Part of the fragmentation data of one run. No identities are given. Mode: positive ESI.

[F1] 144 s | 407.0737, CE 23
m/e	I (%)
228.9651	1
407.0734	100

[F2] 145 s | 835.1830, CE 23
m/e	I (%)
91.0544	1
202.0891	1
214.8280	1
228.9687	1
258.8184	1
258.8346	1
355.0688	1
388.6688	1
592.3431	1
599.1141	3
600.1194	1
835.1830	100

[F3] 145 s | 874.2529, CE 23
m/e	I (%)
193.0498	6
228.9691	2
237.0758	3
385.0903	4
429.1173	3
599.1168	5
813.2036	6
857.2264	100
858.2294	6

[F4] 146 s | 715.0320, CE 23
m/e	I (%)
182.9236	33
202.0889	63
228.9662	51
386.3928	41
429.5103	41
471.3346	35
599.1120	100

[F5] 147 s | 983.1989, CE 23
m/e	I (%)
109.0477	8
146.8080	8
206.1116	8
228.9661	15
255.2068	8
407.0728	22
599.1146	100
600.1195	15

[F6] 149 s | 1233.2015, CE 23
m/e	I (%)
131.1374	2
193.0500	5
228.9669	6
237.0763	4
252.0021	2
411.1833	3
599.1152	100
600.1185	17
657.0724	11
1154.2603	3
1155.2750	2

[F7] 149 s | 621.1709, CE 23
m/e	I (%)
149.0234	17
193.0496	59
237.0757	17
577.1337	100

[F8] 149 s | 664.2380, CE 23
m/e	I (%)
79.0669	38
127.9877	39
129.8500	36
228.9711	100
351.8988	46
383.9257	35
540.4918	40
577.1339	61
621.1586	44

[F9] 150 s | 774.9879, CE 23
m/e	I (%)
188.7905	30
228.9580	35
228.9700	58
262.8648	24
433.4485	26
450.0406	29
522.1654	28
562.3683	34
599.1158	100
706.1430	28

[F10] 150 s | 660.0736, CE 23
m/e	I (%)
81.0982	18
82.9450	100
143.1171	22
145.0232	18
193.0499	36
238.1570	17
284.9255	21
323.1764	16
360.8213	17
405.9026	21
601.1189	27
633.0960	43

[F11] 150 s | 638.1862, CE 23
m/e	I (%)
67.9785	3
77.0991	3
164.0834	3
172.2172	3
173.0475	3
192.8387	3
228.9647	9
491.8533	3
510.4581	3
515.4473	3
529.9624	3
561.2187	3
577.1346	4
621.1588	100

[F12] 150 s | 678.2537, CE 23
m/e	I (%)
102.1279	100
103.8682	32
126.8788	36
154.0979	32
168.0329	34
202.0659	59
228.9621	45
251.1950	29
277.2790	31
627.3486	36

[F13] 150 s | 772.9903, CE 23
m/e	I (%)
80.9478	89
177.8775	17
225.0428	20
228.9713	20
470.7567	19
599.1146	100
703.6136	19
772.9860	36

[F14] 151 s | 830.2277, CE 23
m/e	I (%)
193.0496	7
221.0839	3
281.0501	2
299.0620	3
355.0696	18
429.0876	2
599.1166	4
600.1180	4
771.1853	2
814.2045	6
815.2069	100

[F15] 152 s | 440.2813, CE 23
m/e	I (%)
54.9320	4
58.0676	4
77.0795	4
144.8771	4
168.9497	4
264.0443	4
304.1387	3
311.1296	100
334.7107	4
440.2780	8

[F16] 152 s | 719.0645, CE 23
m/e	I (%)
142.9385	24
228.9584	4
228.9713	4
281.9183	2
289.7898	2
599.1151	100
600.1193	5
642.1555	2

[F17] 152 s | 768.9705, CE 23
m/e	I (%)
190.8484	3
192.8453	22
193.0495	37
228.9589	5
228.9713	4
285.7951	2
332.7854	2
385.0924	7
418.4104	3
463.0764	3
599.1156	100
599.1767	5
601.1224	8
673.1400	3
707.0118	3

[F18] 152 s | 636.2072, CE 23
m/e	I (%)
119.0807	97
193.7903	92
222.7957	89
463.2332	82
481.7196	85
503.4095	90
602.8338	100

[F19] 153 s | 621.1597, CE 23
m/e	I (%)
149.0233	2
193.0495	8
237.0757	2
577.1334	14
621.1587	100

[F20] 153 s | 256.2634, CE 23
m/e	I (%)
228.9613	1
256.2632	100

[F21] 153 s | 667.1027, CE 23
m/e	I (%)
90.9769	20
202.0890	20
209.9882	10
228.9588	19
228.9726	20
580.0133	11
599.1156	100
623.1638	11

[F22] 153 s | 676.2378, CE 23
m/e	I (%)
73.0864	35
74.9544	34
75.0764	39
117.0912	100
175.1327	65

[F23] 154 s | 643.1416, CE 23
m/e	I (%)
643.1409	100

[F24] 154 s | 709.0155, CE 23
m/e	I (%)
202.0888	3
599.1154	100
600.1191	4
651.0545	14
709.0155	33

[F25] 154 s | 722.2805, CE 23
m/e	I (%)
176.1559	15
228.9662	17
255.0129	20
355.9413	15
465.7664	19
567.1671	17
600.1184	100
624.5364	19

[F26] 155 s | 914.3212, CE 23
m/e	I (%)
102.1277	100
132.9524	5
174.8573	6
244.7996	5
278.8936	6
369.9311	5
530.6630	5
599.1157	25
646.9904	5
824.3259	6
839.5622	6

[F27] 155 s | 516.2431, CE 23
m/e	I (%)
54.9695	1
104.0532	1
170.2117	1
228.9608	2
356.7652	1
516.2431	100

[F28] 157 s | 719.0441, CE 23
m/e	I (%)
142.9386	20
228.9573	4
228.9719	4
329.9630	2
599.1157	100
719.0439	3

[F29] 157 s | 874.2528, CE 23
m/e	I (%)
175.9620	2
193.0493	12
228.9575	2
228.9701	4
237.0748	3
249.2011	2
378.8060	2
599.1135	10
622.6633	2
633.4484	2
813.1978	5
829.7256	2
857.2265	100
858.2300	6

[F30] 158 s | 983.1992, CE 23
m/e	I (%)
202.0656	16
216.1196	10
228.9580	11
228.9704	15
429.2090	10
520.9568	12
524.1268	9
599.1147	100
600.1198	13
708.4615	11
819.7634	10

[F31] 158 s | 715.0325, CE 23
m/e	I (%)
228.9666	95
278.0219	51
410.6664	51
489.9736	50
599.1135	100

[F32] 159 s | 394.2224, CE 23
m/e	I (%)
53.0534	42
68.9131	42
88.9772	43
209.8863	39
225.1120	100
228.9577	77
228.9725	63
287.1195	41

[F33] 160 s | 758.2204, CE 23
m/e	I (%)
81.9110	6
149.0450	22
180.1236	6
202.0659	11
221.0849	18
225.0438	9
239.0946	14
281.0507	59
295.1031	11
299.0615	100
341.0178	18
355.0702	60
359.0275	41
415.0363	55
429.0885	81
503.1071	68
504.0290	9
514.7479	7

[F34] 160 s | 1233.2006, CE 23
m/e	I (%)
228.9644	9
237.0765	6
402.0860	3
426.0179	3
429.1172	3
552.9171	3
599.1149	100
600.1201	26
601.1217	5
657.0762	11
674.0616	4
839.6197	3
884.9506	3
1006.2485	6
1024.6539	4

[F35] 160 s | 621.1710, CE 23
m/e	I (%)
149.0233	17
193.0495	52
237.0756	12
577.1334	100

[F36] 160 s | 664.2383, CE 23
m/e	I (%)
87.0347	35
108.8833	37
111.9123	33
165.9809	33
228.9660	100
246.7533	35
339.3401	37
371.6922	43
550.3710	40

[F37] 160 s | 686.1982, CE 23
m/e	I (%)
101.0703	10
107.9668	24
165.0072	9
170.9058	9
189.0656	8
225.0431	11
239.0952	11
301.0595	11
353.9698	8
355.0706	33
356.0706	12
357.0669	41
359.0294	19
360.0274	9
361.0265	21
383.8458	9
404.2162	9
429.0889	49
430.0896	24
431.0864	100
601.1213	21
686.2026	17

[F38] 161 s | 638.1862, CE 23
m/e	I (%)
147.1361	4
193.7733	5
228.9647	14
270.1942	5
569.4522	4
577.1328	6
621.1594	100
633.5186	5

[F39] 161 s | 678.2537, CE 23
m/e	I (%)
76.0220	32
85.1162	33
102.1278	45
137.9520	30
228.9628	100
384.9261	38
502.3750	33

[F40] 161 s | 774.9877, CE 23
m/e	I (%)
82.9449	51
196.8235	32
228.9674	100
246.8093	33
357.1210	31
534.3091	28
599.1157	69
635.0336	33

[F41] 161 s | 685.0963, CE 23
m/e	I (%)
73.0467	10
107.9667	87
149.0446	11
151.9677	6
190.0320	6
221.0846	15
225.0431	11
239.0943	9
247.2523	7
249.7737	6
280.9661	6
341.0182	12
342.0190	13
355.0698	44
356.0702	22
359.0273	44
360.0287	22
429.0878	83
430.0890	100
565.8803	7
600.1191	67
679.6859	7

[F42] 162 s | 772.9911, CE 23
m/e	I (%)
80.9480	100
114.1275	33
193.0505	42
228.9656	71
599.1158	99
772.9897	59

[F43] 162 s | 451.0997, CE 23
m/e	I (%)
60.0171	3
184.9028	2
202.0891	5
202.1715	3
451.0997	100

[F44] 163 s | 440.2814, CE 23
m/e	I (%)
69.0666	12
78.9618	9
122.9799	11
189.8661	11
203.1800	11
210.9366	11
228.9668	19
311.1299	100
440.2801	24

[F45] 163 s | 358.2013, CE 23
m/e	I (%)
71.0945	100

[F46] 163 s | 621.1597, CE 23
m/e	I (%)
149.0233	2
193.0495	8
237.0757	2
577.1332	14
621.1588	100

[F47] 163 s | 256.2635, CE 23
m/e	I (%)
228.9667	1
256.2632	100

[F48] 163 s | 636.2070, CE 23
m/e	I (%)
69.9890	18
83.0032	18
228.9682	18
413.6925	18
417.0614	16
435.7599	19
511.9272	18
619.1797	100

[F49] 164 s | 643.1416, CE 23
m/e	I (%)
228.9638	1
643.1412	100

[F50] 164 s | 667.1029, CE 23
m/e	I (%)
88.0963	16
96.9222	16
176.0828	16
184.0735	19
228.9633	61
587.4251	19
599.1133	100

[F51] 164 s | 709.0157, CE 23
m/e	I (%)
176.0905	2
182.8004	2
202.0888	4
228.9593	4
228.9738	4
257.7594	2
292.3113	2
599.1154	100
600.1174	4
651.0553	11
709.0154	32

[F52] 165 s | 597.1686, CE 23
m/e	I (%)
63.0361	12
88.0466	14
170.8858	13
187.2427	18
375.9140	13
536.3989	13
580.1424	100

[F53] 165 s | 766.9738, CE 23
m/e	I (%)
106.9527	3
131.9385	3
135.1312	3
147.0605	3
190.8479	21
228.9598	4
393.7564	3
599.1151	100
647.4923	3
692.5587	4

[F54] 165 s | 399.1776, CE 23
m/e	I (%)
69.9537	2
79.0542	2
105.0041	2
106.1359	2
109.0699	2
157.0981	2
188.9499	2
207.7799	2
228.9685	2
391.3528	2
399.1779	100

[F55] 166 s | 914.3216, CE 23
m/e	I (%)
102.1277	100
103.9457	5
228.9660	6
359.0623	6
466.8877	5
599.1143	23
600.1181	12
622.4685	6
690.1536	5

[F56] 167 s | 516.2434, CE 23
m/e	I (%)
160.8447	1
228.9679	2
482.8331	1
489.5704	1
516.2429	100

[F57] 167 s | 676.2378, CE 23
m/e	I (%)
126.9613	56
174.9433	49
175.1331	54
178.8213	54
228.9593	100
228.9743	91
230.0131	50

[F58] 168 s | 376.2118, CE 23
m/e	I (%)
51.8207	55
54.5476	60
66.7229	64
67.4797	60
71.1366	56
100.6061	59
123.7877	64
143.6800	57
146.5616	51
202.0890	100
228.9594	65
228.9711	71
293.3789	59

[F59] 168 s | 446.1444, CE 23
m/e	I (%)
59.8975	77
68.9378	84
228.9667	100

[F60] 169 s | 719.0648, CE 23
m/e	I (%)
77.1089	3
82.1106	3
142.9383	23
169.8448	3
213.8740	2
286.8307	2
489.2395	2
500.7137	2
599.1149	100
600.1208	7

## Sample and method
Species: Homo sapiens
Instrument: Thermo Orbitrap Exploris 240
Run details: strain: HFF-hTERT fibroblasts; material: cultured fibroblast cells; time: 72 hours post infection; treatment: HCMV infection (TB40/E-GFP); chromatography: Reversed phase; Phenomenex Kinetex C18 (100 x 2.1mm,2.6um)
Dataset: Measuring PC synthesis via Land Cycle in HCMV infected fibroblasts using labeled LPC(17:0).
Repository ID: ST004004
